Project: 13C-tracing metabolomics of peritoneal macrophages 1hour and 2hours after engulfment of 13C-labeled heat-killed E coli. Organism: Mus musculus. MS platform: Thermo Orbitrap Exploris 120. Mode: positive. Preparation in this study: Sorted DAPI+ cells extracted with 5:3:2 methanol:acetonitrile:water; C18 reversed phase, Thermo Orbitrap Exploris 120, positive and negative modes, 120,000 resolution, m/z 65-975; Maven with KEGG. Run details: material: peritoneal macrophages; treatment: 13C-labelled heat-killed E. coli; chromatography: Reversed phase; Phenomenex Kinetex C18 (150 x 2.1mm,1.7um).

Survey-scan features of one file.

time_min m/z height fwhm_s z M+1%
1.47 90.009 8.0e4 8 - -
1.47 99.512 1.1e6 4 - -
1.47 154.990 2.3e5 47 - -
1.48 170.488 5.3e4 43 2 26
1.48 295.129 9.7e4 11 1 15
1.50 84.081 1.1e6 2 - -
1.50 249.127 2.8e5 13 1 11
1.52 100.510 4.5e5 10 - -
1.53 84.081 1.1e6 1 - -
1.53 90.009 7.9e4 10 - -
1.54 99.512 1.1e6 2 - -
1.55 84.081 1.2e6 2 - -
1.55 81.521 8.0e5 9 - -
1.55 246.145 2.6e5 15 1 13
1.56 84.081 1.2e6 2 - -
1.58 467.801 7.4e4 29 - -
1.58 141.114 2.5e5 30 - -
1.59 83.038 5.9e4 11 - -
1.59 195.123 5.6e4 14 - -
1.60 200.972 3.5e5 53 1 6
1.60 217.105 6.0e4 14 - -
1.61 110.522 6.4e4 1 - -
1.61 199.988 2.7e5 43 1 6
1.61 186.956 6.6e5 17 1 5
1.61 223.988 4.3e5 13 - -
1.61 485.812 7.1e4 31 - -
1.62 84.081 1.2e6 5 - -
1.62 99.512 1.1e6 6 - -
1.62 176.972 4.1e5 14 1 4
1.62 260.160 2.6e5 13 1 16
1.63 204.967 9.8e4 38 - -
1.63 110.522 5.5e4 2 - -
1.64 102.128 1.1e5 3 - -
1.64 194.118 1.6e5 2 - -
1.65 203.139 9.7e5 8 1 9
1.65 367.703 3.6e5 1 2 34
1.65 464.720 3.2e5 1 - -
1.65 367.954 3.2e5 1 - -
1.65 189.123 3.1e5 10 1 10
1.65 450.465 2.8e5 1 - -
1.65 450.716 2.5e5 1 - -
1.65 578.275 1.8e5 1 - -
1.65 281.150 1.7e5 4 - -
1.65 578.024 1.7e5 1 2 76
1.65 489.935 1.2e5 1 3 73
1.65 243.134 9.6e4 6 - -
1.65 288.192 8.3e4 4 - -
1.65 462.821 8.2e4 1 - -
1.65 462.621 7.8e4 1 - -
1.65 376.154 7.3e4 4 - -
1.65 237.123 4.8e5 4 1 12
1.65 333.492 7.4e4 1 - -
1.65 310.855 7.2e4 1 - -
1.65 425.207 7.2e4 1 - -
1.65 234.153 6.2e4 6 - -
1.66 720.389 3.3e5 1 - -
1.66 273.164 2.7e5 1 - -
1.66 507.273 1.7e5 1 - -
1.66 719.386 1.5e5 1 2 139
1.66 322.690 9.9e4 1 - -
1.66 718.884 9.3e4 1 - -
1.66 269.647 6.9e4 2 - -
1.66 224.631 3.2e5 1 2 25
1.66 756.409 1.8e5 1 2 129
1.66 345.185 1.7e5 2 - -
1.66 255.813 1.1e5 1 - -
1.66 755.907 1.0e5 1 - -
1.66 459.248 8.7e4 1 - -
1.66 755.406 6.1e4 1 - -
1.66 311.669 6.0e4 1 - -
1.66 494.258 9.8e5 1 - -
1.66 494.008 9.2e5 1 2 60
1.66 395.407 8.7e5 1 - -
1.66 366.206 4.5e5 1 2 32
1.66 498.062 4.2e5 1 - -
1.66 622.326 3.8e5 1 2 38
1.66 498.263 3.5e5 1 - -
1.66 497.862 3.1e5 1 - -
1.66 485.438 3.0e5 1 - -
1.66 394.221 3.0e5 1 - -
1.66 268.805 2.4e5 1 3 34
1.66 485.238 2.3e5 1 - -
1.66 494.759 2.0e5 2 - -
1.66 498.463 1.6e5 1 - -
1.66 396.225 8.7e4 1 - -
1.66 294.161 6.1e4 1 - -
1.67 638.556 1.2e6 1 - -
1.67 111.020 8.8e5 5 - -
1.67 110.020 8.1e5 26 - -
1.67 214.647 7.7e5 1 - -
1.67 233.150 6.2e5 10 - -
1.67 393.970 3.4e5 1 - -
1.67 622.075 3.4e5 1 1 17
1.67 253.142 3.1e5 1 - -
1.67 237.451 2.9e5 1 - -
1.67 551.560 1.4e5 1 - -
1.67 274.647 1.2e5 1 - -
1.67 394.716 1.2e5 1 2 52
1.67 379.735 7.7e4 1 - -
1.67 337.186 6.9e4 1 - -
1.67 347.679 6.5e4 1 - -
1.67 316.187 6.3e4 1 - -
1.67 319.190 5.9e4 1 - -
1.67 272.162 2.0e5 2 - -
1.67 439.224 1.8e5 1 - -
1.67 261.145 1.7e5 5 - -
1.67 355.672 1.5e5 1 - -
1.67 247.129 1.3e5 5 - -
1.67 314.678 1.1e5 1 - -
1.67 231.170 1.0e5 3 - -
1.67 337.198 8.7e4 1 - -
1.67 228.650 8.6e4 1 - -
1.67 110.522 7.2e4 1 - -
1.67 470.759 7.0e4 1 - -
1.68 667.078 1.1e6 1 - -
1.68 606.783 9.5e5 1 - -
1.68 606.532 8.2e5 1 2 90
1.68 351.201 5.6e5 1 - -
1.68 367.870 2.5e5 1 3 60
1.68 233.170 1.7e5 1 - -
1.68 458.230 7.8e4 1 - -
1.68 210.124 7.0e4 1 - -
1.68 228.663 6.2e4 1 - -
1.68 286.176 5.6e4 1 - -
1.68 315.622 9.0e5 1 - -
1.68 243.183 7.8e5 1 - -
1.68 256.850 6.4e5 1 3 51
1.68 357.213 7.1e4 1 - -
1.69 791.908 1.2e6 1 3 108
1.69 578.801 1.1e6 1 - -
1.69 679.352 1.1e6 1 - -
1.69 792.410 8.8e5 1 - -
1.69 418.237 7.8e5 1 3 49
1.69 925.279 7.8e5 1 - -
1.69 924.276 6.9e5 1 - -
1.69 546.774 6.9e5 1 - -
1.69 679.495 5.6e5 1 - -
1.69 594.182 5.4e5 1 - -
1.69 546.523 5.0e5 1 2 86
1.69 578.927 4.8e5 1 - -
1.69 339.191 4.4e5 1 - -
1.69 782.739 4.0e5 1 - -
1.69 749.390 4.0e5 1 - -
1.69 263.684 3.5e5 1 2 17
1.69 663.060 3.4e5 1 - -
1.69 671.063 3.3e5 1 - -
1.69 556.479 3.0e5 1 - -
1.69 668.331 2.5e5 1 - -
1.69 339.442 2.4e5 1 - -
1.69 773.402 1.9e5 1 - -
1.69 779.885 1.8e5 1 - -
1.69 263.934 1.8e5 1 - -
1.69 452.253 1.7e5 1 - -
1.69 242.174 1.0e5 1 - -
1.69 654.344 9.3e4 2 - -
1.69 763.066 5.6e4 1 - -
1.69 452.587 5.4e4 1 - -
1.69 681.067 6.2e5 1 - -
1.69 566.299 5.9e5 1 - -
1.69 642.334 3.3e5 1 - -
1.69 503.155 3.0e5 1 - -
1.69 503.043 2.7e5 1 - -
1.69 566.424 2.5e5 1 - -
1.69 503.266 2.4e5 1 - -
1.69 252.677 2.2e5 1 - -
1.69 754.897 2.0e5 1 - -
1.69 596.436 1.7e5 1 - -
1.69 953.292 1.3e5 1 - -
1.69 252.928 1.1e5 1 - -
1.69 346.442 8.5e4 1 - -
1.69 71.864 8.3e4 1 - -
1.69 307.697 6.7e4 1 - -
1.70 759.372 1.5e5 1 - -
1.70 758.772 2.5e5 1 - -
1.70 758.972 2.4e5 1 - -
1.70 759.172 1.8e5 1 - -
1.70 758.573 1.0e5 1 - -
1.70 948.463 1.0e5 1 - -
1.70 948.213 8.8e4 1 2 102
1.70 778.134 7.5e4 1 - -
1.70 302.471 2.8e5 1 3 52
1.70 499.772 2.8e5 1 - -
1.70 400.018 2.6e5 1 - -
1.70 499.521 2.6e5 1 2 61
1.70 399.818 2.5e5 1 - -
1.70 400.219 1.6e5 1 - -
1.70 478.236 9.3e4 1 - -
1.70 478.486 8.5e4 1 - -
1.70 416.641 8.1e4 1 - -
1.70 431.226 7.5e4 1 - -
1.70 431.025 7.3e4 1 - -
1.70 400.419 6.1e4 1 - -
1.71 366.204 2.8e5 1 - -
1.71 400.703 1.5e5 1 - -
1.71 400.954 1.3e5 1 - -
1.71 445.444 5.0e5 1 - -
1.71 445.244 4.4e5 1 - -
1.71 285.158 3.5e5 1 - -
1.71 292.192 3.3e5 1 - -
1.71 445.643 3.1e5 1 - -
1.71 418.957 8.9e4 1 - -
1.71 500.274 6.9e4 1 - -
1.71 399.206 6.5e4 1 - -
1.72 519.085 1.2e6 1 - -
1.72 460.746 1.1e6 1 - -
1.72 516.482 9.2e5 1 - -
1.72 648.855 8.5e5 1 - -
1.72 516.683 8.4e5 1 - -
1.72 519.686 7.0e5 1 - -
1.72 516.281 6.5e5 1 - -
1.72 649.106 6.5e5 1 - -
1.72 645.351 5.7e5 1 - -
1.72 447.479 5.3e5 1 - -
1.72 457.982 5.1e5 1 - -
1.72 565.603 5.1e5 1 3 100
1.72 457.731 4.9e5 1 2 50
1.72 433.833 4.8e5 1 - -
1.72 517.527 4.8e5 1 2 32
1.72 447.228 4.7e5 1 - -
1.72 645.100 4.5e5 1 - -
1.72 556.552 4.5e5 1 2 55
1.72 434.033 3.7e5 1 - -
1.72 529.579 3.5e5 1 - -
1.72 613.658 3.4e5 1 3 120
1.72 516.883 3.4e5 1 - -
1.72 542.541 3.2e5 1 - -
1.72 582.315 2.3e5 1 - -
1.72 445.843 2.0e5 1 - -
1.72 465.653 1.4e5 1 - -
1.72 391.719 7.2e5 2 - -
1.72 356.523 6.9e5 1 3 55
1.72 495.767 6.7e5 1 2 59
1.72 611.824 6.6e5 1 - -
1.72 391.970 6.0e5 1 - -
1.72 540.684 5.9e5 1 - -
1.72 508.527 5.8e5 1 - -
1.72 398.743 5.7e5 1 - -
1.72 461.486 5.6e5 1 - -
1.72 540.483 5.4e5 1 - -
1.72 461.235 5.4e5 1 2 76
1.72 280.186 5.3e5 1 - -
1.72 517.277 5.2e5 1 2 77
1.72 612.075 4.9e5 1 - -
1.72 578.313 4.3e5 2 - -
1.72 459.645 4.2e5 1 - -
1.72 522.290 4.0e5 1 - -
1.72 398.994 4.0e5 1 - -
1.72 556.801 3.9e5 1 - -
1.72 611.574 3.6e5 1 - -
1.72 539.790 3.6e5 2 - -
1.72 574.557 2.9e5 1 - -
1.72 739.386 2.9e5 2 - -
1.72 676.699 2.8e5 1 - -
1.72 328.199 2.6e5 1 - -
1.72 271.845 2.5e5 1 - -
1.72 351.863 2.2e5 1 - -
1.72 574.054 2.0e5 1 - -
1.73 111.020 1.1e6 2 - -
1.73 265.155 1.0e6 1 - -
1.73 726.220 9.6e5 1 - -
1.73 90.526 9.0e5 1 - -
1.73 612.630 7.9e5 1 3 96
1.73 726.387 7.7e5 1 - -
1.73 719.216 7.6e5 1 - -
1.73 237.123 7.0e5 1 - -
1.73 592.969 6.1e5 1 - -
1.73 561.625 5.9e5 1 3 93
1.73 99.513 4.9e5 2 - -
1.73 719.049 4.9e5 1 3 153
1.73 726.554 4.5e5 1 - -
1.73 534.251 4.3e5 1 - -
1.73 112.018 4.2e5 1 - -
1.73 724.051 4.2e5 1 - -
1.73 540.040 3.9e5 1 - -
1.73 561.655 3.9e5 1 3 94
1.73 102.034 3.8e5 1 - -
1.73 725.886 3.8e5 1 - -
1.73 830.027 3.7e5 1 - -
1.73 675.353 3.5e5 1 - -
1.73 544.283 3.4e5 1 - -
1.73 862.859 3.0e5 1 - -
1.73 728.374 2.9e5 1 1 69
1.73 661.927 2.8e5 1 - -
1.73 729.213 2.7e5 1 - -
1.73 677.366 2.4e5 1 - -
1.73 696.798 2.1e5 1 - -
1.73 700.512 2.0e5 1 - -
1.73 654.345 1.8e5 2 - -
1.73 94.045 1.7e5 2 - -
1.73 90.507 1.7e5 2 - -
1.73 449.764 1.1e6 1 2 46
1.73 450.015 1.0e6 1 - -
1.73 464.271 7.6e5 1 - -
1.73 464.020 7.3e5 1 2 40
1.73 814.628 7.3e5 1 - -
1.73 373.731 6.9e5 1 - -
1.73 814.828 6.8e5 1 - -
1.73 782.084 6.7e5 1 - -
1.73 350.207 6.4e5 1 - -
1.73 423.229 5.7e5 1 3 77
1.73 479.289 5.7e5 1 3 105
1.73 806.423 5.6e5 1 - -
1.73 518.956 5.4e5 1 3 62
1.73 770.401 5.3e5 1 - -
1.73 815.029 5.3e5 1 - -
1.73 674.925 4.6e5 1 - -
1.73 770.234 4.4e5 1 - -
1.73 815.229 3.9e5 1 - -
1.73 806.224 3.9e5 1 - -
1.73 871.262 3.6e5 1 - -
1.73 678.645 3.6e5 1 - -
1.73 811.825 3.5e5 1 - -
1.73 799.620 3.3e5 1 - -
1.73 591.984 3.3e5 1 3 135
1.73 81.521 3.2e5 2 - -
1.73 814.428 3.1e5 1 1 80
1.73 750.732 2.9e5 1 - -
1.73 600.020 2.9e5 1 - -
1.73 799.419 2.9e5 1 - -
1.73 686.703 2.8e5 1 - -
1.73 799.820 2.7e5 2 - -
1.73 812.226 2.5e5 1 - -
1.73 871.063 2.5e5 1 - -
1.73 621.752 2.4e5 1 - -
1.73 82.537 2.3e5 2 - -
1.73 100.510 2.1e5 2 - -
1.73 750.564 1.8e5 1 3 125
1.73 713.545 1.8e5 2 - -
1.73 686.871 1.8e5 1 - -
1.74 670.357 7.7e5 1 - -
1.74 741.553 7.0e5 1 3 76
1.74 670.501 6.8e5 1 - -
1.74 586.813 6.8e5 1 - -
1.74 332.871 6.5e5 1 3 56
1.74 586.689 5.8e5 1 - -
1.74 670.644 5.7e5 1 - -
1.74 670.215 5.3e5 1 - -
1.74 202.078 4.6e5 2 - -
1.74 742.054 4.3e5 1 - -
1.74 635.903 4.1e5 1 - -
1.74 747.049 3.7e5 1 - -
1.74 674.783 3.6e5 1 - -
1.74 590.810 3.5e5 1 - -
1.74 705.055 3.5e5 1 - -
1.74 787.245 3.5e5 1 - -
1.74 678.787 3.1e5 1 - -
1.74 747.216 3.1e5 1 - -
1.74 817.829 3.0e5 1 - -
1.74 670.071 3.0e5 1 - -
1.74 889.863 2.8e5 1 - -
1.74 781.582 2.8e5 1 - -
1.74 705.139 2.7e5 1 - -
1.74 817.628 2.5e5 1 - -
1.74 765.567 2.2e5 1 3 110
1.74 634.555 2.0e5 1 - -
1.74 787.078 2.0e5 1 3 198
1.74 751.390 2.0e5 1 - -
1.74 765.401 2.0e5 1 3 172
1.74 860.134 1.7e5 2 - -
1.74 634.807 1.4e5 1 - -
1.74 846.215 1.1e6 1 - -
1.74 846.416 8.6e5 1 - -
1.74 848.818 7.6e5 1 - -
1.74 845.615 6.6e5 1 1 71
1.74 245.186 6.4e5 1 - -
1.74 848.618 5.4e5 1 - -
1.74 849.219 4.3e5 1 - -
1.74 705.224 3.2e5 1 - -
1.74 769.244 2.0e5 1 - -
1.74 848.417 1.8e5 1 - -
1.74 849.419 1.7e5 1 - -
1.74 747.551 9.6e4 1 - -
1.75 834.611 1.0e6 1 - -
1.75 834.811 9.0e5 1 - -
1.75 834.410 8.1e5 1 1 21
1.75 835.011 5.8e5 1 - -
1.75 849.018 5.1e5 1 - -
1.75 835.212 3.0e5 1 - -
1.75 89.889 2.2e5 1 - -
1.75 89.867 1.9e5 1 - -
1.75 89.912 1.8e5 1 - -
1.75 820.211 6.8e5 1 - -
1.75 820.011 6.0e5 1 - -
1.75 820.412 5.8e5 1 - -
1.75 820.612 3.8e5 1 - -
1.75 819.810 2.5e5 1 1 82
1.75 857.628 1.9e5 1 - -
1.75 420.727 1.3e5 1 - -
1.75 793.799 8.8e4 1 - -
1.75 859.830 6.9e4 1 - -
1.75 357.214 1.6e5 1 - -
1.77 622.109 5.3e4 1 - -
1.78 710.611 8.0e5 2 2 46
1.78 710.360 5.7e5 2 2 114
1.78 357.214 1.8e5 1 2 45
1.78 660.347 1.4e5 1 - -
1.78 660.096 1.1e5 2 - -
1.78 782.857 9.6e4 1 - -
1.78 870.446 9.1e4 1 - -
1.78 659.845 8.3e4 1 - -
